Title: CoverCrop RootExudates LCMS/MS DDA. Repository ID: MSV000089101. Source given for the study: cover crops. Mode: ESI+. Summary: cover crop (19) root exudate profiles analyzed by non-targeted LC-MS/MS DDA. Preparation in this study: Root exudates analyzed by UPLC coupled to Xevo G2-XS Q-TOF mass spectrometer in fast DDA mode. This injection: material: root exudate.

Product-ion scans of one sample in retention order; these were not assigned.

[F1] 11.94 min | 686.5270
BEGIN PEAKS
[669.512, 100];
[164.010, 98];
[643.452, 83];
[221.138, 75];
[164.003, 71];
[87.045, 63];
[89.061, 55];
[650.447, 55];
[545.474, 54];
[523.487, 53];
[133.091, 46];
[159.142, 44];
[644.434, 44];
[561.250, 39];
[643.417, 39];
[524.497, 36];
[142.946, 34];
[639.391, 34]
END PEAKS

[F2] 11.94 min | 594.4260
BEGIN PEAKS
[238.099, 100];
[250.179, 93];
[285.114, 81];
[322.145, 81];
[260.139, 74];
[580.669, 71];
[296.266, 67];
[272.116, 64];
[527.303, 64];
[479.279, 62];
[520.240, 62];
[560.343, 62];
[370.219, 60];
[456.752, 60];
[460.148, 60];
[535.367, 55];
[249.742, 50];
[255.976, 50]
END PEAKS

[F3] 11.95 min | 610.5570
BEGIN PEAKS
[283.261, 100];
[371.158, 32];
[518.921, 22];
[95.094, 19];
[215.136, 18];
[284.260, 18];
[270.196, 16];
[437.490, 16];
[89.063, 14];
[576.112, 14];
[212.082, 14];
[257.161, 14];
[329.210, 13];
[528.234, 12];
[537.947, 12];
[127.080, 12];
[504.242, 12];
[436.164, 11]
END PEAKS

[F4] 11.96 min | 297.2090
BEGIN PEAKS
[147.048, 100];
[256.176, 53];
[269.128, 36];
[283.146, 35];
[252.180, 33];
[267.184, 29];
[155.091, 27];
[102.092, 27];
[255.117, 25];
[175.123, 23];
[140.989, 22];
[226.085, 22];
[254.097, 22];
[97.101, 21];
[161.125, 21];
[179.002, 21];
[242.252, 20];
[195.060, 19]
END PEAKS

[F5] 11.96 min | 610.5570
BEGIN PEAKS
[283.265, 100];
[255.226, 69];
[283.280, 59];
[288.195, 53];
[178.127, 42];
[255.242, 42];
[457.857, 42];
[610.550, 41];
[368.328, 38];
[89.065, 37];
[171.122, 33];
[392.245, 32];
[553.365, 32];
[593.402, 32];
[123.124, 31];
[320.294, 27];
[293.177, 25];
[282.236, 23]
END PEAKS

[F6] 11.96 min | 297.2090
BEGIN PEAKS
[283.144, 100];
[134.095, 87];
[135.077, 87];
[171.115, 79];
[213.068, 72];
[187.062, 68];
[185.135, 62];
[55.061, 58];
[109.100, 57];
[81.071, 55];
[201.141, 55];
[226.161, 55];
[83.047, 53];
[171.106, 51];
[173.139, 51];
[167.040, 49];
[199.132, 49];
[168.889, 45]
END PEAKS

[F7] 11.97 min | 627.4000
BEGIN PEAKS
[117.098, 100];
[265.169, 79];
[563.745, 65];
[513.140, 63];
[393.345, 56];
[511.364, 55];
[554.884, 53];
[564.108, 53];
[451.952, 50];
[545.876, 50];
[585.351, 48];
[475.657, 44];
[176.142, 39];
[340.220, 39];
[581.294, 39];
[616.609, 39];
[161.119, 36];
[229.168, 36]
END PEAKS

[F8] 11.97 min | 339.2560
BEGIN PEAKS
[201.141, 100];
[238.195, 83];
[121.110, 80];
[260.061, 80];
[296.235, 63];
[115.056, 61];
[211.062, 54];
[148.116, 52];
[69.068, 51];
[262.254, 50];
[249.121, 46];
[69.073, 44];
[111.107, 44];
[265.100, 44];
[151.113, 43];
[322.258, 41];
[191.995, 39];
[228.139, 39]
END PEAKS

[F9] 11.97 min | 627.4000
BEGIN PEAKS
[569.359, 100];
[555.395, 90];
[554.354, 84];
[133.088, 66];
[279.095, 44];
[417.488, 44];
[251.181, 41];
[375.105, 40];
[576.384, 40];
[428.340, 36];
[468.865, 36];
[585.349, 36];
[589.493, 36];
[218.927, 34];
[445.252, 34];
[579.356, 34];
[597.565, 34]
END PEAKS

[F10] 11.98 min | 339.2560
BEGIN PEAKS
[208.223, 100];
[111.125, 89];
[109.099, 82];
[305.721, 80];
[299.325, 70];
[83.080, 68];
[149.131, 68];
[93.078, 66];
[131.092, 64];
[171.994, 64];
[107.089, 63];
[114.097, 63];
[188.147, 59];
[299.169, 55];
[97.063, 54];
[265.830, 54];
[279.126, 50];
[207.101, 48]
END PEAKS

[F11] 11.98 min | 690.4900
BEGIN PEAKS
[549.489, 100];
[550.489, 33];
[690.480, 18];
[377.324, 8];
[395.327, 4];
[360.983, 4];
[239.235, 3];
[383.291, 3];
[370.015, 2];
[151.089, 2];
[133.087, 2];
[395.343, 2];
[112.899, 2];
[377.306, 2];
[414.193, 2];
[542.234, 2];
[70.066, 2];
[220.209, 2]
END PEAKS

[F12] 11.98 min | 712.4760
BEGIN PEAKS
[572.486, 100];
[164.012, 65];
[571.469, 61];
[669.447, 57];
[164.002, 44];
[369.080, 25];
[411.956, 23];
[670.456, 22];
[694.445, 21];
[678.450, 20];
[527.291, 17];
[590.486, 17];
[549.473, 16];
[678.962, 16];
[626.720, 15];
[303.166, 13];
[301.206, 13];
[435.918, 13]
END PEAKS

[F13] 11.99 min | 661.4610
BEGIN PEAKS
[627.935, 100];
[356.688, 76];
[131.069, 59];
[594.393, 57];
[237.129, 46];
[588.452, 38];
[543.935, 37];
[534.348, 33];
[246.116, 29];
[563.507, 29];
[370.207, 28];
[563.359, 27];
[626.306, 27];
[197.061, 26];
[279.092, 26];
[559.386, 26];
[560.314, 26];
[301.070, 24]
END PEAKS

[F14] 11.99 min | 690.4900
BEGIN PEAKS
[549.486, 100];
[550.482, 25];
[550.517, 11];
[193.137, 3];
[555.590, 3];
[395.334, 3];
[219.221, 3];
[237.217, 2];
[549.443, 2];
[159.141, 2];
[427.356, 2];
[118.099, 2];
[91.065, 1];
[135.113, 1];
[115.087, 1];
[185.080, 1];
[59.051, 1];
[164.110, 1]
END PEAKS

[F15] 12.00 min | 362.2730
BEGIN PEAKS
[256.266, 100];
[107.050, 76];
[257.271, 38];
[256.257, 37];
[163.058, 36];
[149.042, 18];
[317.177, 10];
[167.131, 10];
[112.126, 9];
[218.169, 9];
[321.228, 9];
[109.098, 8];
[175.054, 8];
[190.075, 7];
[205.109, 7];
[257.257, 7];
[175.063, 7];
[240.256, 7]
END PEAKS

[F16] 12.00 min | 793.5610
BEGIN PEAKS
[793.569, 100];
[475.267, 4];
[251.186, 4];
[710.973, 3];
[409.236, 3];
[535.311, 3];
[710.419, 3];
[588.908, 2];
[395.376, 2];
[423.348, 2];
[776.660, 2];
[785.532, 2];
[763.403, 2];
[295.203, 2];
[670.848, 2];
[723.130, 2];
[785.082, 2];
[293.223, 2]
END PEAKS

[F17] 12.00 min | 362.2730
BEGIN PEAKS
[256.263, 100];
[107.050, 49];
[334.315, 11];
[108.062, 10];
[175.147, 9];
[247.063, 9];
[121.107, 9];
[165.077, 8];
[163.057, 8];
[95.085, 7];
[313.301, 7];
[257.284, 7];
[109.096, 7];
[161.129, 6];
[183.119, 6];
[149.042, 6];
[257.270, 6];
[62.978, 5]
END PEAKS

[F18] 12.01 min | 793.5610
BEGIN PEAKS
[793.562, 100];
[663.924, 8];
[766.559, 6];
[419.878, 5];
[564.311, 4];
[565.502, 3];
[235.285, 3];
[734.480, 3];
[663.699, 3];
[378.005, 3];
[563.030, 3];
[668.933, 3];
[439.350, 3];
[583.350, 3];
[526.876, 3];
[586.125, 3];
[128.103, 2];
[87.959, 2]
END PEAKS

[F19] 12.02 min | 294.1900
BEGIN PEAKS
[294.192, 100];
[250.167, 70];
[220.133, 66];
[209.110, 64];
[237.156, 61];
[238.124, 56];
[199.030, 51];
[165.042, 43];
[195.114, 43];
[239.042, 39];
[279.194, 39];
[238.158, 36];
[252.177, 35];
[158.099, 34];
[225.137, 31];
[113.093, 30];
[197.095, 30];
[223.073, 30]
END PEAKS

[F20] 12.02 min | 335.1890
BEGIN PEAKS
[149.048, 100];
[240.872, 62];
[95.090, 58];
[198.191, 51];
[97.099, 46];
[321.260, 46];
[226.141, 44];
[161.119, 42];
[255.141, 38];
[144.083, 37];
[161.007, 37];
[255.154, 35];
[308.206, 35];
[97.072, 34];
[218.090, 34];
[98.058, 32];
[177.073, 32];
[107.082, 30]
END PEAKS

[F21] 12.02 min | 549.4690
BEGIN PEAKS
[179.124, 100];
[509.341, 91];
[115.078, 80];
[97.104, 75];
[149.133, 75];
[111.117, 60];
[95.085, 58];
[236.871, 52];
[475.352, 51];
[95.092, 48];
[485.454, 48];
[177.054, 46];
[191.125, 43];
[523.173, 43];
[146.109, 41];
[83.089, 38];
[109.108, 38];
[196.075, 38]
END PEAKS

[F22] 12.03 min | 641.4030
BEGIN PEAKS
[631.697, 100];
[555.182, 60];
[239.248, 58];
[404.987, 53];
[522.661, 45];
[331.083, 44];
[479.224, 44];
[311.294, 40];
[265.852, 39];
[383.167, 39];
[566.560, 37];
[525.317, 35];
[357.047, 34];
[579.328, 34];
[596.349, 34];
[624.088, 34];
[421.168, 32];
[444.371, 32]
END PEAKS

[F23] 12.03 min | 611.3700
BEGIN PEAKS
[412.910, 100];
[263.077, 56];
[475.407, 54];
[397.296, 45];
[602.899, 39];
[501.313, 33];
[103.068, 32];
[437.363, 32];
[593.447, 32];
[243.244, 28];
[263.193, 28];
[560.484, 28];
[147.072, 27];
[303.923, 27];
[279.093, 26];
[302.975, 26];
[511.352, 26];
[527.900, 26]
END PEAKS

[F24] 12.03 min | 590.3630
BEGIN PEAKS
[450.222, 100];
[531.957, 65];
[450.778, 55];
[491.772, 53];
[460.095, 51];
[313.122, 49];
[422.036, 45];
[271.934, 44];
[352.228, 44];
[499.301, 44];
[549.300, 44];
[554.362, 44];
[245.115, 42];
[117.090, 38];
[428.319, 36];
[551.282, 36];
[532.252, 35];
[560.098, 35]
END PEAKS

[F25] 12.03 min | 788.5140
BEGIN PEAKS
[788.514, 100];
[101.094, 9];
[121.062, 9];
[679.675, 6];
[104.108, 6];
[658.915, 6];
[619.211, 5];
[184.072, 5];
[563.415, 5];
[577.390, 5];
[691.115, 5];
[733.327, 5];
[165.103, 4];
[384.239, 4];
[475.113, 4];
[773.764, 4];
[225.263, 4];
[233.181, 4]
END PEAKS

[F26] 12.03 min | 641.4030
BEGIN PEAKS
[345.913, 100];
[612.391, 94];
[232.058, 86];
[222.808, 75];
[612.925, 75];
[383.165, 69];
[582.374, 65];
[362.963, 59];
[381.235, 57];
[361.233, 53];
[516.819, 53];
[576.760, 49];
[605.394, 49];
[468.142, 45];
[301.158, 43];
[312.298, 43];
[280.173, 41];
[630.370, 41]
END PEAKS

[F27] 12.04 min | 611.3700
BEGIN PEAKS
[114.102, 100];
[481.387, 97];
[571.250, 85];
[199.095, 77];
[269.137, 77];
[349.341, 77];
[257.251, 75];
[586.346, 75];
[214.157, 67];
[105.062, 62];
[311.083, 62];
[590.665, 62];
[265.032, 57];
[392.866, 57];
[334.025, 55];
[343.212, 55];
[403.200, 52];
[552.368, 52]
END PEAKS

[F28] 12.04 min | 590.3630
BEGIN PEAKS
[118.984, 100];
[205.041, 97];
[117.086, 92];
[305.150, 92];
[430.023, 92];
[550.144, 92];
[177.017, 83];
[355.200, 75];
[221.136, 69];
[352.151, 67];
[322.893, 64];
[112.114, 58];
[150.122, 58];
[265.183, 58];
[509.300, 56];
[546.390, 56];
[86.066, 53];
[477.349, 53]
END PEAKS

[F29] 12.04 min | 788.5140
BEGIN PEAKS
[788.513, 100];
[231.194, 9];
[115.115, 9];
[132.026, 6];
[779.534, 6];
[749.442, 5];
[653.385, 5];
[173.157, 5];
[490.180, 5];
[600.514, 4];
[478.536, 4];
[421.268, 4];
[742.145, 4];
[410.249, 4];
[173.150, 4];
[566.911, 4];
[174.169, 4];
[431.228, 4]
END PEAKS

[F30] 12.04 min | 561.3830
BEGIN PEAKS
[561.377, 100];
[144.071, 44];
[250.151, 43];
[454.278, 41];
[279.290, 33];
[237.223, 29];
[306.248, 26];
[310.179, 25];
[463.262, 24];
[159.115, 21];
[426.398, 20];
[367.927, 19];
[507.306, 19];
[544.463, 19];
[107.967, 18];
[230.078, 17];
[199.117, 17];
[219.209, 17]
END PEAKS

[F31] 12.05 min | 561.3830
BEGIN PEAKS
[327.197, 100];
[264.155, 80];
[439.826, 80];
[414.294, 60];
[547.143, 60];
[59.050, 56];
[462.140, 56];
[419.266, 54];
[250.902, 46];
[395.093, 46];
[543.368, 46];
[118.098, 44];
[105.066, 42];
[430.108, 42];
[552.380, 42];
[501.303, 40];
[345.249, 38];
[518.326, 38]
END PEAKS

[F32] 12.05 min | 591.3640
BEGIN PEAKS
[591.373, 100];
[573.705, 18];
[133.089, 15];
[563.024, 8];
[404.999, 6];
[507.994, 6];
[276.161, 6];
[155.148, 5];
[233.058, 5];
[448.202, 5];
[518.119, 5];
[550.305, 5];
[443.389, 5];
[508.758, 5];
[546.127, 5];
[236.892, 5];
[513.868, 5];
[117.089, 5]
END PEAKS

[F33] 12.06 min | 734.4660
BEGIN PEAKS
[734.474, 100];
[303.197, 6];
[478.256, 4];
[697.367, 4];
[197.132, 3];
[563.681, 3];
[147.053, 3];
[533.296, 3];
[695.401, 3];
[184.071, 2];
[373.109, 2];
[434.206, 2];
[607.483, 2];
[305.119, 2];
[413.203, 2];
[627.269, 2];
[359.206, 2];
[664.275, 2]
END PEAKS

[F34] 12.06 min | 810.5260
BEGIN PEAKS
[810.534, 100];
[162.085, 14];
[265.165, 6];
[671.200, 6];
[593.857, 4];
[281.037, 4];
[548.294, 3];
[239.879, 3];
[551.499, 3];
[728.446, 3];
[551.525, 3];
[793.531, 3];
[459.232, 3];
[483.294, 3];
[754.245, 3];
[792.804, 3];
[111.116, 2];
[279.089, 2]
END PEAKS

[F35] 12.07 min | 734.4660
BEGIN PEAKS
[734.467, 100];
[226.161, 5];
[167.070, 4];
[574.418, 3];
[510.905, 2];
[512.304, 2];
[664.437, 2];
[679.464, 2];
[593.493, 2];
[675.327, 2];
[133.092, 2];
[478.239, 2];
[507.078, 2];
[117.093, 2];
[411.315, 2];
[564.494, 2];
[593.555, 2];
[671.419, 2]
END PEAKS

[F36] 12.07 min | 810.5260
BEGIN PEAKS
[810.514, 100];
[162.077, 80];
[181.068, 31];
[793.499, 27];
[414.299, 17];
[466.296, 16];
[788.493, 15];
[491.302, 14];
[637.046, 14];
[671.411, 13];
[759.450, 13];
[624.531, 12];
[782.987, 12];
[591.851, 12];
[540.935, 11];
[184.076, 11];
[734.072, 11];
[302.167, 10]
END PEAKS

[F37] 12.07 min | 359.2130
BEGIN PEAKS
[343.231, 100];
[224.964, 98];
[167.094, 87];
[324.264, 85];
[342.242, 84];
[341.129, 73];
[259.154, 69];
[318.202, 69];
[203.094, 60];
[255.123, 60];
[258.114, 56];
[217.182, 54];
[272.197, 54];
[322.231, 54];
[116.037, 50];
[163.059, 50];
[236.128, 50];
[183.114, 48]
END PEAKS

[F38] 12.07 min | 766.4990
BEGIN PEAKS
[766.496, 100];
[467.182, 7];
[397.109, 6];
[280.090, 5];
[393.304, 5];
[448.695, 4];
[497.945, 4];
[357.434, 4];
[117.087, 4];
[296.205, 4];
[491.306, 4];
[499.045, 4];
[500.408, 4];
[380.298, 4];
[726.979, 4];
[744.881, 4];
[612.235, 3];
[342.129, 3]
END PEAKS

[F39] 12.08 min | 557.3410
BEGIN PEAKS
[188.109, 100];
[399.150, 71];
[107.977, 63];
[481.885, 56];
[448.216, 51];
[385.246, 47];
[204.143, 44];
[517.315, 44];
[493.982, 42];
[254.144, 37];
[309.179, 36];
[488.367, 36];
[266.955, 34];
[538.507, 34];
[257.153, 33];
[358.090, 30];
[399.242, 30];
[452.463, 30]
END PEAKS

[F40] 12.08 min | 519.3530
BEGIN PEAKS
[418.270, 100];
[99.048, 92];
[362.185, 91];
[459.348, 91];
[418.238, 65];
[266.999, 46];
[407.192, 43];
[481.317, 40];
[229.122, 38];
[472.377, 38];
[237.152, 37];
[261.019, 37];
[479.257, 37];
[485.368, 37];
[484.369, 35];
[498.298, 35];
[132.061, 34];
[233.147, 34]
END PEAKS

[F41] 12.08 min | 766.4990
BEGIN PEAKS
[766.504, 100];
[466.411, 3];
[645.738, 3];
[445.207, 2];
[541.480, 2];
[713.232, 2];
[267.017, 2];
[552.147, 2];
[740.493, 2];
[723.558, 2];
[268.950, 2];
[549.242, 2];
[339.134, 2];
[522.210, 2];
[646.460, 2];
[177.941, 1];
[367.180, 1];
[444.320, 1]
END PEAKS

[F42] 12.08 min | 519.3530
BEGIN PEAKS
[418.258, 100];
[193.104, 22];
[211.020, 22];
[325.192, 21];
[475.296, 21];
[335.833, 20];
[87.045, 19];
[291.137, 19];
[367.200, 19];
[266.232, 18];
[483.369, 18];
[133.098, 16];
[202.159, 15];
[306.127, 15];
[404.778, 15];
[183.082, 15];
[256.065, 15];
[477.424, 15]
END PEAKS

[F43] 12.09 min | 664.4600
BEGIN PEAKS
[523.468, 100];
[523.491, 76];
[524.477, 44];
[523.439, 9];
[307.112, 6];
[509.342, 4];
[440.276, 4];
[366.814, 4];
[123.118, 4];
[175.151, 3];
[210.146, 3];
[151.151, 3];
[466.405, 3];
[301.197, 3];
[392.443, 3];
[505.356, 3];
[514.954, 3];
[115.073, 3]
END PEAKS

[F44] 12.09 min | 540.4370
BEGIN PEAKS
[138.093, 100];
[522.450, 81];
[522.469, 64];
[523.458, 39];
[156.103, 39];
[144.086, 29];
[138.103, 26];
[522.431, 25];
[111.126, 24];
[124.085, 16];
[139.076, 15];
[385.400, 14];
[133.087, 13];
[77.044, 12];
[486.441, 12];
[173.129, 11];
[156.110, 10];
[120.085, 10]
END PEAKS

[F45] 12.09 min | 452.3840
BEGIN PEAKS
[334.309, 100];
[335.312, 34];
[334.326, 32];
[109.099, 24];
[311.153, 19];
[411.361, 18];
[306.319, 17];
[194.188, 17];
[180.175, 16];
[411.182, 14];
[335.327, 13];
[178.165, 13];
[194.196, 12];
[407.060, 12];
[306.306, 12];
[152.139, 11];
[414.183, 11];
[85.106, 11]
END PEAKS

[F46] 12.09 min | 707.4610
BEGIN PEAKS
[707.460, 100];
[387.205, 6];
[544.518, 6];
[231.137, 6];
[390.460, 6];
[678.955, 5];
[667.203, 5];
[530.996, 5];
[508.212, 5];
[507.246, 5];
[622.048, 5];
[665.431, 4];
[260.236, 4];
[287.174, 4];
[578.544, 4];
[663.436, 4];
[397.246, 4];
[307.187, 4]
END PEAKS

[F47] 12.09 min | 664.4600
BEGIN PEAKS
[523.475, 100];
[664.452, 30];
[523.496, 17];
[524.485, 14];
[524.465, 13];
[145.114, 9];
[409.178, 6];
[117.095, 5];
[193.202, 5];
[219.019, 4];
[537.388, 4];
[343.133, 4];
[537.303, 3];
[545.353, 3];
[239.242, 3];
[420.398, 3];
[265.121, 2];
[369.306, 2]
END PEAKS

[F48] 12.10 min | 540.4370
BEGIN PEAKS
[522.451, 100];
[156.105, 82];
[138.094, 62];
[139.079, 35];
[133.084, 30];
[159.012, 27];
[523.454, 25];
[499.306, 24];
[138.087, 19];
[127.104, 17];
[531.331, 16];
[504.450, 13];
[213.128, 12];
[89.060, 10];
[157.088, 9];
[310.326, 9];
[174.116, 9];
[410.406, 8]
END PEAKS

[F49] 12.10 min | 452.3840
BEGIN PEAKS
[334.311, 100];
[335.333, 21];
[411.271, 21];
[335.313, 18];
[411.255, 18];
[209.037, 17];
[246.229, 15];
[194.190, 13];
[100.112, 13];
[306.328, 12];
[138.139, 12];
[412.201, 11];
[412.343, 11];
[208.205, 10];
[346.943, 10];
[393.176, 10];
[357.355, 9];
[189.134, 8]
END PEAKS

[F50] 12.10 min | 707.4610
BEGIN PEAKS
[707.465, 100];
[581.847, 3];
[233.185, 3];
[388.296, 3];
[663.488, 3];
[135.081, 2];
[624.943, 2];
[347.216, 2];
[665.419, 2];
[116.075, 2];
[115.076, 2];
[360.689, 2];
[576.282, 2];
[425.308, 2];
[425.664, 2];
[484.740, 2];
[525.332, 2];
[615.401, 2]
END PEAKS

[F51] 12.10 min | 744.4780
BEGIN PEAKS
[381.247, 100];
[355.084, 71];
[498.371, 67];
[193.136, 55];
[613.347, 39];
[316.033, 38];
[663.487, 38];
[590.088, 36];
[736.457, 36];
[686.442, 31];
[541.665, 29];
[560.079, 29];
[141.056, 27];
[243.206, 27];
[578.738, 27];
[604.538, 27];
[241.200, 26];
[585.154, 26]
END PEAKS

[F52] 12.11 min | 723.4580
BEGIN PEAKS
[723.450, 100];
[609.135, 12];
[519.141, 11];
[177.109, 9];
[229.074, 8];
[565.293, 8];
[189.045, 8];
[345.093, 7];
[403.102, 7];
[553.681, 7];
[558.514, 6];
[702.653, 6];
[133.080, 6];
[618.361, 6];
[309.269, 6];
[647.172, 6];
[681.451, 6];
[313.302, 5]
END PEAKS

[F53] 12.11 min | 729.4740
BEGIN PEAKS
[729.482, 100];
[117.095, 8];
[463.192, 3];
[581.430, 3];
[576.687, 3];
[613.351, 2];
[261.213, 2];
[289.206, 2];
[483.100, 2];
[503.218, 2];
[683.435, 2];
[695.461, 2];
[600.565, 2];
[179.979, 2];
[391.255, 2];
[432.204, 2];
[496.168, 2];
[558.819, 2]
END PEAKS

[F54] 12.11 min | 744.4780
BEGIN PEAKS
[723.987, 100];
[716.459, 88];
[327.150, 65];
[163.143, 56];
[716.941, 52];
[592.337, 51];
[701.191, 49];
[620.482, 48];
[569.586, 47];
[321.091, 46];
[673.410, 42];
[243.124, 38];
[647.526, 38];
[345.181, 37];
[568.380, 37];
[353.206, 36];
[555.365, 36];
[604.568, 33]
END PEAKS

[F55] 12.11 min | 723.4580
BEGIN PEAKS
[723.463, 100];
[694.948, 20];
[254.157, 9];
[677.536, 8];
[473.288, 7];
[469.312, 7];
[164.005, 6];
[480.403, 5];
[579.310, 5];
[557.281, 5];
[211.043, 4];
[556.315, 4];
[659.585, 4];
[482.301, 4];
[153.081, 4];
[397.280, 4];
[485.290, 4];
[678.455, 4]
END PEAKS

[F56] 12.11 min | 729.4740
BEGIN PEAKS
[729.480, 100];
[445.288, 9];
[607.514, 5];
[621.106, 5];
[696.755, 4];
[219.022, 4];
[500.459, 3];
[386.175, 3];
[590.539, 2];
[502.528, 2];
[596.997, 2];
[603.693, 2];
[228.986, 2];
[266.172, 2];
[452.824, 2];
[648.983, 2];
[693.131, 2];
[705.436, 2]
END PEAKS

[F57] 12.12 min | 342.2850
BEGIN PEAKS
[301.111, 100];
[301.079, 99];
[301.091, 97];
[83.084, 77];
[133.069, 72];
[194.108, 70];
[298.186, 69];
[162.095, 63];
[69.073, 53];
[302.073, 51];
[110.112, 41];
[77.043, 38];
[326.217, 38];
[251.184, 36];
[151.033, 33];
[119.084, 32];
[324.172, 30];
[301.176, 27]
END PEAKS

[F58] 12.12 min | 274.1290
BEGIN PEAKS
[259.145, 100];
[259.127, 58];
[245.123, 44];
[220.119, 42];
[145.106, 33];
[106.083, 28];
[233.137, 27];
[256.276, 25];
[260.144, 24];
[231.856, 22];
[217.113, 20];
[201.070, 18];
[244.107, 16];
[168.057, 15];
[105.073, 15];
[113.030, 15];
[143.082, 15];
[272.141, 15]
END PEAKS

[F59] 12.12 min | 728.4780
BEGIN PEAKS
[728.476, 100];
[694.945, 44];
[454.229, 27];
[587.498, 24];
[694.418, 22];
[473.183, 20];
[131.067, 16];
[694.446, 16];
[647.101, 14];
[692.437, 12];
[312.252, 11];
[693.994, 11];
[603.830, 10];
[608.392, 10];
[291.111, 10];
[357.339, 10];
[685.414, 10];
[588.508, 9]
END PEAKS

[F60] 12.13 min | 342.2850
BEGIN PEAKS
[215.870, 100];
[233.160, 55];
[301.072, 52];
[302.072, 45];
[257.127, 43];
[203.115, 39];
[301.103, 39];
[167.061, 37];
[302.084, 33];
[246.111, 31];
[201.012, 30];
[301.185, 30];
[77.007, 27];
[116.055, 26];
[165.169, 25];
[269.191, 25];
[270.227, 25];
[308.241, 24]
END PEAKS
